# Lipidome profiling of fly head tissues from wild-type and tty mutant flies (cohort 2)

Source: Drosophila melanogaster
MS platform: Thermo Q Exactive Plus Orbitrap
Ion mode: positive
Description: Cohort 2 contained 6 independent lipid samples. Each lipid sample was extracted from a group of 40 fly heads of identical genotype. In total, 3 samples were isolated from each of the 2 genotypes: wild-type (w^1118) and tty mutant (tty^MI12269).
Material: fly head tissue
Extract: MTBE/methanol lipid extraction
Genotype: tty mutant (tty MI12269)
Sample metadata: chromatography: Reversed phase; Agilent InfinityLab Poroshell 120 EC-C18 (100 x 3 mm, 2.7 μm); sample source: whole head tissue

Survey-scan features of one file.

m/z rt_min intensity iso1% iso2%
436.348 12.66 2.9e5 - -
774.526 12.66 2.8e5 - -
319.260 12.66 2.6e5 - -
451.378 12.66 2.4e5 - -
623.312 12.66 2.3e5 - -
314.305 12.66 1.7e5 - -
824.484 12.66 1.6e5 - -
839.584 12.66 1.4e5 - -
838.551 12.66 1.3e5 - -
672.540 12.66 5.6e5 - -
717.525 12.66 1.9e5 - -
694.522 12.67 7.8e5 48 11
854.575 12.67 5.0e5 - -
859.530 12.67 4.0e5 52 -
831.494 12.68 5.0e5 - -
837.548 12.68 2.6e5 - -
637.463 12.68 2.2e5 - -
635.397 12.68 2.1e5 50 -
530.477 12.68 1.9e5 - -
891.725 12.68 1.4e5 - -
959.674 12.68 1.4e5 96 -
441.384 12.69 4.3e5 - -
758.472 12.70 1.2e6 46 10
716.522 12.70 4.9e5 - -
397.356 12.70 2.9e5 - -
691.554 12.70 2.2e5 - -
780.454 12.70 1.9e5 42 -
359.291 12.70 1.8e5 - -
403.297 12.70 1.8e5 - -
521.380 12.70 1.7e5 - -
374.370 12.71 7.5e5 - -
851.730 12.71 6.8e5 63 18
636.459 12.71 6.3e5 - -
398.341 12.71 5.7e5 - -
712.533 12.71 4.7e5 - -
855.578 12.71 2.3e5 - -
305.283 12.71 2.2e5 - -
673.543 12.71 2.1e5 - -
709.460 12.71 2.0e5 - -
524.503 12.71 1.3e5 - -
418.425 12.72 1.9e5 - -
601.566 12.72 1.3e5 - -
391.397 12.73 7.8e5 - -
708.457 12.73 4.5e5 - -
645.496 12.73 2.8e5 - -
775.530 12.73 1.5e5 - -
516.425 12.75 2.7e5 - -
713.536 12.75 2.3e5 - -
658.441 12.75 2.0e5 - -
362.339 12.76 8.3e5 - -
766.558 12.76 3.7e5 44 -
822.481 12.76 3.7e5 52 -
835.735 12.76 2.0e5 56 -
361.250 12.76 1.4e5 - -
577.518 12.77 5.7e5 41 -
777.523 12.77 5.1e5 - -
675.506 12.77 4.4e5 42 -
690.551 12.77 4.0e5 - -
807.512 12.77 3.2e5 - -
771.514 12.77 2.4e5 51 -
663.506 12.77 2.2e5 - -
697.488 12.77 1.3e5 - -
411.323 12.78 3.6e5 28 -
674.474 12.78 2.0e5 - -
810.277 12.78 1.5e5 - -
646.499 12.78 1.4e5 - -
925.746 12.78 1.4e5 80 -
341.360 12.79 4.3e5 17 -
641.302 12.79 3.5e5 25 -
365.338 12.79 2.6e5 - -
363.342 12.79 2.1e5 - -
742.477 12.79 1.4e5 - -
801.551 12.79 1.3e6 57 17
776.519 12.79 1.1e6 - -
374.399 12.79 5.8e5 26 -
806.507 12.79 5.5e5 - -
657.494 12.79 4.3e5 - -
529.386 12.79 3.5e5 - -
324.297 12.79 3.5e5 - -
634.200 12.79 3.4e5 46 -
756.453 12.79 1.7e5 - -
829.582 12.79 1.7e5 - -
366.372 12.80 1.0e6 - -
961.767 12.80 1.0e6 58 26
724.533 12.80 7.1e5 47 -
702.551 12.80 6.6e5 48 -
470.368 12.80 5.6e5 15 -
524.431 12.80 2.3e5 - -
548.612 12.80 2.1e5 - -
900.600 12.80 1.7e5 - -
431.379 12.80 1.6e5 - -
393.315 12.80 1.6e5 - -
537.616 12.80 1.5e5 - -
735.475 12.81 5.6e5 - -
388.354 12.81 4.1e5 32 -
556.529 12.81 1.3e5 - -
714.496 12.83 5.1e5 - -
877.745 12.83 3.4e5 - -
536.612 12.83 2.9e5 - -
665.483 12.83 1.7e5 - -
